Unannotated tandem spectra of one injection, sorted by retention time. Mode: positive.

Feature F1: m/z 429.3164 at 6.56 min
strong (>30%): 429.3183
medium (5-30%): 98.9075 141.9259 175.1111 196.9772 229.1981 248.1353 256.7267 265.1792 272.9031 273.0149 294.9394 311.2901 312.2952 325.7823 371.1797 375.8224 387.9572 389.2362 425.5225 426.1838

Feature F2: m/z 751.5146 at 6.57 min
strong (>30%): 751.5181
medium (5-30%): 102.8676 192.9421 226.9557 242.9115 255.0616 341.8616 371.1511 371.1636 371.1735 374.6773 385.1927 387.1422 393.2597 417.1353 417.8226 422.3466 422.8253 437.1709 443.8882 480.2949 481.2157 516.1539 519.0837 530.7343 572.8367 603.0890 631.0460 634.8265 643.7589 662.3741 683.4122 689.0327 706.5240 748.4891 749.4642

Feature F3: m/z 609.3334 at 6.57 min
strong (>30%): 133.9877 162.9357 179.0627 226.9497 243.1349 317.0687 325.2760 326.9833 331.0846 368.1871 371.1725 417.9528 523.1046 525.1414 543.0845 569.1034 570.5334 581.7649 602.8886 606.3584 606.4244 607.4121
medium (5-30%): 243.9518 281.1949 416.0710 490.2519 542.0877 546.2385 605.4409

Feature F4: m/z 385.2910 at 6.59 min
strong (>30%): 324.3245 385.2901
medium (5-30%): 110.0291 214.0591 221.1493 281.2949 309.2146 310.2062 314.2008 323.1900 325.3225

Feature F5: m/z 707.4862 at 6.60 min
strong (>30%): 707.4900
medium (5-30%): 156.9502 158.9664 212.9946 228.8727 327.0767 371.1874 372.1695 380.2764 388.1021 402.8651 408.4653 418.1927 421.9252 507.6160 525.3008 535.2693 541.2491 542.0412 558.3478 586.3582 595.3762 612.7167 628.0844 653.2722 653.3535 662.6710 665.0607 666.1287
weak (<5%): 309.2041 343.1913 538.3966 628.9976 661.4573 682.2990 704.7843

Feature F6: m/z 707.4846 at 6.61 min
strong (>30%): 151.1183 237.0625 243.9486 263.9424 311.8064 337.2404 346.8587 358.4298 362.9128 371.1488 386.1558 405.1655 416.8954 430.2611 437.1333 458.8053 469.1328 511.3673 529.1717 531.4955 539.0149 543.7756 544.0077 557.1727 560.8338 563.1647 593.9929 669.6779 675.5055 682.2730 695.8672 704.4937 705.3339 705.7621

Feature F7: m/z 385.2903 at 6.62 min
strong (>30%): 125.0708 225.2109 324.3325 365.1533 369.9573

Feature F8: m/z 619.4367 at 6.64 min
strong (>30%): 619.4403
medium (5-30%): 222.9155 265.1339 267.1015 269.1514 284.8884 286.8435 318.9108 323.0865 326.8250 336.2071 343.1251 377.1819 413.1815 425.0342 437.2254 452.0522 454.2426 461.0081 464.3731 472.7613 479.4405 497.4704 511.8763 531.3536 538.1700 539.2603 552.1061 555.1501 563.0659 600.1796 617.3438 617.4360
weak (<5%): 425.9374 461.3757 487.8048

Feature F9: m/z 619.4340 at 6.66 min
strong (>30%): 619.4379
medium (5-30%): 210.8737 285.0764 301.8463 346.3214 352.8374 424.8288 569.1745 569.5924
weak (<5%): 128.9592 129.9817 154.0612 229.0835 274.1341 284.9420 308.8612 349.1868 354.0460 358.7729 368.1297 385.1436 385.2061 389.2597 403.2848 409.1374 425.3048 437.2457 466.3522 489.8288 496.2280 499.3542 501.3843 507.6924 536.5918 536.7762 537.3943

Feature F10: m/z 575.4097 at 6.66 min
strong (>30%): 575.4155
medium (5-30%): 149.0239 200.1182 224.9004 226.9557 239.1171 291.3374 345.2481 358.3206 365.1533 371.1489 373.0763 373.1339 394.2272 408.0270 428.3024 467.1735 480.1247 497.1506 530.2666 570.9708 571.0326 573.3178 573.3560 573.4244
weak (<5%): 117.8830 239.7639 258.9959 376.1735 393.2043 481.2505 485.1049 540.8325 571.5035 572.9509

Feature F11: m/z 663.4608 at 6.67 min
strong (>30%): 109.9895 227.1986 240.9210 285.8464 326.9148 377.2281 467.2122 663.4696
medium (5-30%): 96.9222 193.0858 299.0794 311.2971 384.3940 393.8400 421.2387 433.2015 439.2123 459.2105 461.1489 468.1721 479.1373 480.1378 482.1766 497.9186 523.6919 580.1385 638.6232 644.3497 655.1660 660.4954 661.6315

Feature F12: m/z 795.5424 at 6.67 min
strong (>30%): 259.9770 261.2268 335.2368 371.1596 373.1631 389.1655 511.0929 775.3527 795.5395
medium (5-30%): 180.0361 207.0815 280.0812 375.1590 406.1597 421.1570 507.7372 625.9365 645.0825
weak (<5%): 325.0049

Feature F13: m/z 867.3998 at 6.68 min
strong (>30%): 445.1984 446.2021
medium (5-30%): 299.0892 423.2167 447.2049 461.1648 462.1703
weak (<5%): 123.1130 153.0201 154.0265 159.1244 174.9976 179.0339 242.1642 260.2271 265.0233 269.7783 282.0797 292.7520 295.3698 297.1821 300.1049 314.1724 337.1378 349.1455 350.1587 355.1584 367.1501 368.1510 409.1169 440.8401 463.1967 479.1758 480.1813 497.1781 686.2240

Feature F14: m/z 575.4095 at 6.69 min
strong (>30%): 575.4122
medium (5-30%): 218.7641 271.0941 281.0816 291.0756 386.3941 388.1567 393.1955 419.2268 443.3343 457.7653 469.1238 498.0780 531.2840
weak (<5%): 250.2243 266.2040 282.0731 297.0861 300.1402 392.9830 394.2110 396.9186 404.8848 405.2333 423.1973 461.1484 462.1021 469.5550 476.9416 483.9785 509.9816 526.5830 543.8680 560.6779 572.3026 573.3554

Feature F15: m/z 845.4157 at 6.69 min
strong (>30%): 153.0194 179.0340 281.0831 299.0927 349.1447 367.1516 423.2173
medium (5-30%): 103.9219 124.0473 134.1673 147.0844 154.0228 161.0617 173.0552 189.1273 211.1176 229.1247 245.1918 268.0681 271.2083 271.8451 282.0865 287.0932 293.0860 297.0774 297.1810 300.0887 311.0902 311.1260 317.1192 338.1434 355.1517 356.1747 368.1573 424.2147 425.2111

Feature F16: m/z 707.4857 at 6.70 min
strong (>30%): 707.4880
medium (5-30%): 147.0598 153.0213 189.1318 249.1455 258.1156 283.2148 299.0894 350.8546 367.1493 369.1841 396.9861 421.2179 427.2317 430.1699 437.1454 448.4996 473.3060 481.7567 487.2812 488.3670 508.5937 565.8076 579.9941 581.1307 628.2735 636.4114 647.1915 663.4546 699.1099 703.1309 705.4308 705.4857 705.5448 705.6823 705.8568

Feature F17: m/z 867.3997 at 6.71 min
strong (>30%): 445.2011 446.1999
medium (5-30%): 103.9889 111.0587 153.0155 174.9767 179.0280 246.9546 301.0963 318.1610 323.1471 361.1783 367.1451 368.1526 401.4402 404.7609 416.3185 424.2095 431.4379 440.7653 445.2603 448.0954 449.0481 461.1637 476.1257 479.1852 480.1879 506.7599 604.8447 687.1476 733.3361 775.6574 802.0303 827.2976 833.5262 865.6171

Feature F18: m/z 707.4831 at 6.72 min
strong (>30%): 170.7948 270.8486 316.2823 321.1609 411.1648 416.8506 485.1442 515.0691 537.5188 604.3896 623.3795 642.4412 707.4872
medium (5-30%): 285.3486 285.9877 369.8846 381.1696 385.1982 388.7964 417.2246 471.0790 472.2807 473.9351 475.1268 508.3248 515.2723 530.1335 530.7799 549.3080 617.1438 643.4052 659.7026 704.1979 705.0538 705.3550
weak (<5%): 304.3341

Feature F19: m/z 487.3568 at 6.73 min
strong (>30%): 487.3606
medium (5-30%): 121.0942 136.0414 172.0927 220.0675 229.0114 240.0846 263.0541 270.0763 272.0227 305.1538 335.0475 363.7211 419.1745
weak (<5%): 117.9608 158.9615 171.1046 207.0444 214.1058 233.2628 240.1679 303.1446 321.1076 342.1930 350.1131 380.8786 401.1694 408.0273 408.9766 440.0722 461.1662 467.1694

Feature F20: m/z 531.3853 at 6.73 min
strong (>30%): 531.3845
medium (5-30%): 140.1508 155.0659 191.9399 233.0713 247.0987 342.2549 349.1870 417.2899 418.2541 446.1724 449.3268 521.6082 528.8013 529.3842
weak (<5%): 342.8340 431.1329 484.8772 529.0026

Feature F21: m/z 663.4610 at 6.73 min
strong (>30%): 663.4659
medium (5-30%): 137.0578 159.1171 173.0444 197.1254 205.8719 224.8797 231.9423 258.9192 278.8603 298.9144 309.0258 311.2696 368.1758 373.9189 383.1309 383.3608 399.1929 426.3935 461.4569 471.9308 491.8045 493.0279 497.2574 509.6947 577.3474 581.7507 608.2372 661.3246 661.4439
weak (<5%): 301.9364 385.2258 512.0745 655.1714 659.9537 661.3707

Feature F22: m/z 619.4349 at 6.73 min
strong (>30%): 619.4388
medium (5-30%): 179.0388 187.0548 244.2007 271.1142 282.1704 321.2431 339.1513 341.8102 348.1872 349.1870 368.3935 371.1651 389.8728 395.1719 398.3917 408.0152 427.2282 450.1161 469.3444 483.9617 495.7495 521.2128 530.0927 558.4706 561.7726 570.4766 577.0604 602.0339 604.6587 609.2144 613.8557 616.6104 617.4550
weak (<5%): 314.3881 418.8567

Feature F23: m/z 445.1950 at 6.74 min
strong (>30%): 246.7609 314.7022 346.2253 391.2180 411.2903 442.1414 443.3323
medium (5-30%): 135.0057 240.9180 240.9644 273.1860 366.1392 376.3359 377.2322 440.4397 441.2045

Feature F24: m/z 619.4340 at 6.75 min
strong (>30%): 619.4375
medium (5-30%): 390.1242
weak (<5%): 115.0904 162.9383 184.2128 184.8902 195.0906 196.0815 232.1151 241.1033 243.1380 250.0262 303.2242 341.2437 368.8748 388.1728 417.9487 434.8768 451.5148 461.9699 464.8020 478.2818 480.5000 531.7894 549.2756 552.4100 565.0936 566.0734 584.4515 589.4615 592.8926 599.5067 600.3543 601.3697 609.8185 617.4655

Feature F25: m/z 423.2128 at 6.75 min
strong (>30%): 153.0191 281.0832
medium (5-30%): 122.0224 129.0689 142.0753 142.8236 147.0817 149.0142 159.0794 163.1518 166.0500 177.1079 179.0345 185.0566 185.1325 187.0778 189.1266 199.0919 211.1137 213.0586 215.0300 215.1409 223.0745 223.8481 238.1302 242.0840 267.0688 277.2207 281.0214 287.0918 293.0964 299.0795 315.1754 349.1425 351.7728 376.3126

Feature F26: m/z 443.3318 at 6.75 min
strong (>30%): 443.3352
medium (5-30%): 141.9638 155.0584 158.8134 171.1826 184.8873 240.2295 249.1804 253.7885 289.8412 290.2819 327.1165 335.2478 348.3802 354.2933 365.0621 373.1417 378.0482 390.1202 397.2086 398.8088 419.6717 429.2462 440.4563 441.2252 441.4803
weak (<5%): 189.0554 362.8257 412.9225 419.4311

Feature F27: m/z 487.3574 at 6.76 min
strong (>30%): 487.3630
medium (5-30%): 129.9976 162.9307 181.0658 184.8888 186.1277 259.9995 270.1482 276.1117 305.1508 330.3968 343.2098 374.1189 383.1892 401.2052 420.1896 425.1941 467.1736 484.5090 485.3067
weak (<5%): 157.9967 231.2532

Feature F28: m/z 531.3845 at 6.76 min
strong (>30%): 231.1427 254.2168 329.8725 341.2143 342.2702 343.2614 490.0007 531.3821
medium (5-30%): 167.8940 184.8888 242.8836 267.1534 269.1149 279.0663 311.2901 482.3909 529.6298
weak (<5%): 272.7716

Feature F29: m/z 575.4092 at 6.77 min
strong (>30%): 575.4118
medium (5-30%): 116.9727 128.9557 133.0814 134.1097 134.9999 237.9826 245.0782 299.2582 323.1219 332.0628 365.8228 371.1218 465.1019 466.8420 532.2204 555.9469 571.0369
weak (<5%): 189.1319 236.1592 281.9294 292.9395 342.8483 365.3166 371.1640 399.1981 434.0052 454.7512 501.0899 533.5574 565.7793 573.7273

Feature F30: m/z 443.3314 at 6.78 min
strong (>30%): 443.3375
medium (5-30%): 135.0009 144.9746 145.0561 172.1160 243.0975 281.0879 307.6869 326.1917 357.1684 357.3114 364.3016 373.1683 385.1628 385.1902 395.4490 399.1941 399.8266 400.1610 435.1171 436.1224 436.6629 437.1913 440.9573
weak (<5%): 257.0072

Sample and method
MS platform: maXis
Run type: standard
Material: natural product library compound MLS001157935
Method: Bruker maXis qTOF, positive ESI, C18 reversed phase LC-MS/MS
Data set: NIH Natural Products Library
Repository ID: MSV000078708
